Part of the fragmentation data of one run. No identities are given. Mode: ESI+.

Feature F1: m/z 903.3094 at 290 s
229.047: 100
231.063: 81
469.149: 65
437.121: 61
451.135: 30
249.073: 30
405.096: 23
199.037: 18
373.067: 15
197.021: 14
198.029: 10
391.116: 8
395.146: 8
457.146: 8
419.108: 6
423.147: 6
245.079: 5
586.155: 4
189.133: 3
105.071: 3

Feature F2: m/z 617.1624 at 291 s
191.070: 100
192.078: 38
159.044: 26
190.063: 24
412.115: 17
177.055: 15
207.065: 13
205.049: 13
189.054: 12
203.034: 9
206.057: 9
149.060: 7
361.070: 7
335.092: 6
617.171: 6
394.105: 6
319.060: 6
379.082: 6
160.052: 5
175.039: 5
393.099: 5
333.078: 5
351.085: 5
347.055: 4
191.034: 4
353.101: 4
203.070: 4
380.089: 4

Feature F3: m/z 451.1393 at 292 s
245.078: 100
217.084: 22
451.145: 19
189.055: 11
213.052: 10
202.060: 8
419.110: 4
262.081: 4
391.114: 4
423.139: 3
207.065: 3
229.047: 3
200.045: 3
246.050: 3
433.125: 3
208.069: 3
231.063: 2
201.052: 2

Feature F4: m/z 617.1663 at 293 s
191.070: 100
192.078: 38
190.062: 29
159.044: 21
205.049: 16
412.114: 14
177.054: 14
189.054: 11
203.033: 9
149.059: 9
160.051: 8
617.175: 7
291.065: 7
175.039: 6
207.065: 6
393.097: 6
379.081: 6
335.091: 6
189.018: 5
319.060: 5
347.054: 5
191.034: 5
333.077: 5
380.089: 5
585.138: 5
361.072: 5
221.045: 5
206.057: 4

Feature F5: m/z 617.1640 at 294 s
191.070: 100
192.078: 43
205.050: 26
190.062: 25
335.091: 21
159.044: 20
361.069: 18
333.075: 14
203.070: 14
412.114: 14
567.125: 13
319.060: 13
177.055: 12
379.082: 12
207.065: 11
351.086: 11
393.095: 11
203.034: 9
189.055: 9
149.060: 8
507.108: 8
347.054: 8
365.100: 8
175.039: 8
617.168: 8
535.102: 7
307.093: 7
395.119: 7

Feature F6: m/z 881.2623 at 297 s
469.147: 100
435.105: 89
229.047: 54
437.120: 53
261.073: 28
231.063: 26
391.113: 15
451.139: 15
467.132: 11
199.037: 10
405.096: 9
191.070: 8
197.021: 8
373.067: 8
231.026: 7
468.137: 6
365.137: 5
223.097: 5
403.078: 5
393.130: 5
198.029: 4
609.004: 4
247.057: 4
402.744: 4
245.078: 4
668.861: 3
217.082: 3
251.100: 3

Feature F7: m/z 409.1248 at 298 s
409.123: 100
381.131: 100
202.060: 66
230.055: 29
203.068: 17
229.047: 12
337.141: 11
174.065: 11
349.105: 9
143.047: 9
365.135: 4
377.102: 3
175.073: 2
201.052: 2
309.167: 2

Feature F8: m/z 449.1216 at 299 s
243.063: 100
229.047: 78
405.130: 77
177.055: 8
231.027: 8
149.060: 7
261.072: 4
385.068: 4
191.070: 3
417.093: 3
408.109: 2

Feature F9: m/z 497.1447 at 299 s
497.145: 100
465.116: 33
229.047: 25
263.052: 24
433.090: 23
469.110: 23
259.057: 18
260.065: 18
421.124: 17
409.087: 13
291.048: 10
453.153: 9
231.027: 9
437.084: 8
405.097: 8
231.064: 6
245.043: 6
409.162: 6
437.131: 5
377.137: 5
277.070: 4
290.076: 4
389.103: 4
243.063: 3
261.073: 3
263.024: 3
247.059: 3
456.139: 3

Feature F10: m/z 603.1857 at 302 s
191.070: 100
159.044: 20
365.102: 15
192.078: 13
337.106: 9
305.080: 9
333.076: 7
603.185: 7
189.055: 6
347.090: 6
207.065: 5
177.054: 5
277.086: 5
397.128: 4
379.118: 4
289.086: 4
205.049: 3
193.049: 3
319.094: 3
465.134: 3
335.089: 2
493.129: 2
249.090: 2
175.039: 2
179.070: 2
521.122: 2

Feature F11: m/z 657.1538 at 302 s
245.042: 100
451.099: 57
246.050: 50
639.182: 42
149.059: 31
433.128: 29
229.047: 19
202.061: 19
231.063: 17
207.065: 16
607.155: 14
193.049: 14
435.106: 14
198.029: 14
231.027: 13
389.136: 13
221.045: 12
613.168: 12
407.109: 12
228.040: 11
434.099: 11
217.047: 11
150.063: 11
208.069: 10
403.078: 9
245.079: 9
222.048: 9
375.085: 9

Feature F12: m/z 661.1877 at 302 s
260.065: 100
229.047: 59
245.042: 41
202.060: 28
661.187: 28
231.027: 19
435.103: 8
261.074: 8
247.057: 7
453.115: 7
231.063: 7
244.034: 7
629.165: 7
218.055: 6
191.070: 6
467.134: 5
423.103: 5
409.124: 4
232.099: 4
415.139: 3
149.060: 3

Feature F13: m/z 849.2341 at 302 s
229.047: 100
435.105: 51
437.118: 23
231.063: 20
419.108: 17
197.021: 14
230.053: 12
228.039: 11
403.079: 9
436.109: 9
199.037: 9
191.070: 7
373.067: 6
207.065: 6
227.031: 5
405.091: 4
189.055: 4
309.759: 3
198.029: 3
247.058: 3
306.978: 3
152.992: 3
275.181: 3
275.217: 3

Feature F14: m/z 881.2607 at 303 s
467.131: 100
229.047: 87
437.120: 37
469.144: 21
260.065: 21
261.073: 18
197.021: 17
231.063: 14
419.109: 11
405.095: 9
373.070: 8
451.137: 8
217.085: 7
191.071: 7
230.053: 7
198.029: 6
423.143: 6
199.037: 6
435.107: 5
231.027: 4
391.116: 4
468.135: 4
421.126: 3
228.041: 3
245.078: 3
684.560: 3
437.180: 2
377.102: 2

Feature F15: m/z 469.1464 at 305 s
229.047: 100
437.117: 51
405.094: 22
197.021: 18
231.063: 17
425.147: 17
373.068: 16
451.136: 14
245.078: 13
198.029: 12
393.121: 12
381.158: 11
199.036: 10
391.115: 9
423.142: 7
419.110: 6
377.099: 6
217.083: 5
261.071: 4
263.079: 4
230.053: 4
395.146: 3
213.052: 3
262.075: 3
409.125: 3
345.073: 2
379.152: 2
202.059: 2

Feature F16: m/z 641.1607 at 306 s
199.037: 100
231.063: 74
229.047: 51
227.031: 32
228.039: 32
404.086: 26
433.089: 16
609.134: 12
230.054: 6
435.104: 6
200.044: 5
436.112: 5
198.029: 5
202.060: 4
177.055: 4
191.070: 3
178.058: 3
213.053: 2
192.073: 2
407.110: 2
403.079: 2
641.158: 2

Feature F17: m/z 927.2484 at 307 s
483.104: 100
451.135: 17
467.132: 13
483.164: 10
419.110: 4
423.141: 4
481.112: 3
244.071: 3
229.047: 3
391.114: 3
482.116: 3
437.120: 2
198.029: 2
451.078: 2

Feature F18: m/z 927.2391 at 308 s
483.104: 100
467.131: 24
451.136: 22
483.165: 14
423.141: 6
419.111: 5
437.121: 5
229.047: 5
231.062: 4
391.116: 4
275.089: 4
481.110: 4
451.079: 4
435.107: 4
482.109: 3
244.071: 3
199.036: 2
395.149: 2

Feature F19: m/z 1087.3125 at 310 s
467.131: 100
231.063: 51
643.177: 40
437.120: 32
435.105: 32
229.047: 21
391.116: 19
436.108: 16
199.037: 15
599.186: 15
423.141: 13
390.108: 10
379.151: 8
467.066: 5
434.090: 5
203.067: 4
952.401: 4
419.109: 4
481.498: 4
228.040: 4
260.066: 4
405.095: 4
369.306: 4
267.993: 4
231.028: 4
140.078: 4
391.158: 4
210.080: 3

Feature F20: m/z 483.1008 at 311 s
245.078: 100
483.104: 84
229.047: 76
451.137: 68
217.083: 37
311.258: 35
423.140: 24
419.110: 23
405.091: 23
391.115: 22
213.052: 22
437.119: 22
198.029: 22
275.089: 20
231.062: 18
455.133: 18
197.022: 15
373.069: 15
395.110: 13
244.072: 11
199.038: 11
395.150: 10
247.058: 7
83.086: 7
377.100: 6
277.058: 6
188.045: 5
239.108: 5

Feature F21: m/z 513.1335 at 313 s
449.084: 100
513.134: 70
481.110: 53
437.120: 45
469.148: 19
457.147: 12
425.157: 10
485.144: 5
245.078: 5
231.027: 5
413.153: 5
191.070: 3
233.080: 3
267.062: 3
293.171: 3
363.058: 2
277.068: 2

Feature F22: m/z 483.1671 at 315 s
245.078: 100
451.137: 99
483.168: 46
419.111: 33
217.083: 31
391.115: 28
229.047: 26
423.141: 23
244.070: 23
275.089: 17
198.029: 17
213.052: 17
395.147: 12
311.258: 11
184.073: 9
387.083: 8
231.063: 8
437.119: 8
197.021: 7
405.089: 6
359.090: 6
243.063: 5
373.067: 5
199.037: 5
267.102: 5
239.107: 5
439.135: 5
363.120: 4

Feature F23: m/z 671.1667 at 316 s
177.055: 100
191.070: 61
465.116: 60
207.065: 44
209.081: 43
149.060: 36
178.058: 33
192.074: 29
210.084: 25
227.032: 17
208.068: 16
228.040: 15
671.164: 13
175.039: 11
150.063: 9
193.049: 9
366.102: 9
261.073: 8
229.048: 8
231.026: 7
205.050: 7
221.082: 7
398.130: 6
595.154: 6
259.059: 6
435.102: 6
397.131: 6
434.099: 5

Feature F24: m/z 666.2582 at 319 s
206.057: 100
205.050: 66
207.065: 27
191.070: 23
411.108: 16
365.102: 14
177.055: 11
175.040: 10
379.079: 10
209.080: 8
333.074: 8
193.050: 7
191.034: 6
337.106: 6
393.096: 5
319.061: 4
351.087: 4
305.081: 4
173.023: 3
347.055: 3
397.131: 3
301.049: 3
347.093: 3
335.090: 3
147.045: 3
361.070: 2
323.091: 2
149.060: 2

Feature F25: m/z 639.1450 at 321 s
229.047: 100
228.039: 92
227.031: 58
433.089: 12
247.058: 3
177.055: 3
246.050: 3
191.070: 3

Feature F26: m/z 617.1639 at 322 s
205.049: 100
335.091: 47
207.065: 32
379.081: 21
206.057: 12
191.034: 11
319.060: 11
347.055: 9
175.039: 7
173.023: 7
351.086: 6
361.070: 6
411.107: 6
291.065: 5
275.070: 5
307.096: 5
233.045: 4
247.075: 4
333.076: 3
147.044: 3
193.049: 3
397.092: 2
219.062: 2
365.065: 2
177.055: 2

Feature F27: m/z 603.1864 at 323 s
191.070: 100
603.186: 51
159.044: 42
189.054: 8
131.049: 5
119.086: 3
259.075: 3
317.080: 3
303.065: 2
175.039: 2
207.065: 2

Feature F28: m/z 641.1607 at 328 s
435.105: 100
229.047: 87
231.063: 23
597.173: 22
228.039: 18
641.160: 14
230.055: 11
227.031: 10
434.098: 8
391.116: 7
207.066: 5
199.037: 5
375.084: 4
436.114: 4
390.105: 4
553.186: 4
565.139: 4
402.109: 3
403.077: 3
354.108: 3
389.102: 3
613.166: 3
437.115: 2
404.088: 2
175.039: 2
205.051: 2

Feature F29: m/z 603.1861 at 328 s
191.070: 100
189.055: 21
159.044: 20
365.102: 16
397.128: 16
603.184: 5
207.065: 4
175.039: 4
305.080: 3
289.085: 3
337.106: 3
347.091: 2
333.076: 2
119.086: 2
287.070: 2
277.086: 2

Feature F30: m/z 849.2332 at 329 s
435.105: 100
229.047: 73
641.162: 55
437.120: 46
230.055: 42
231.063: 34
436.114: 18
391.116: 14
419.109: 8
199.037: 7
403.085: 6
519.627: 6
309.726: 5
375.082: 5
829.900: 5
545.121: 4
280.980: 4
89.116: 4
718.736: 4
699.174: 4
435.159: 4

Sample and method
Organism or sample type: Stachytarpheta cayennensis
Instrument: Q Exactive
Extract: methanol-water (4:1)
Latitude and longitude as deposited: 21.63 N, 158.05 W
Method: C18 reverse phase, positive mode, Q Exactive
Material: plant
Title: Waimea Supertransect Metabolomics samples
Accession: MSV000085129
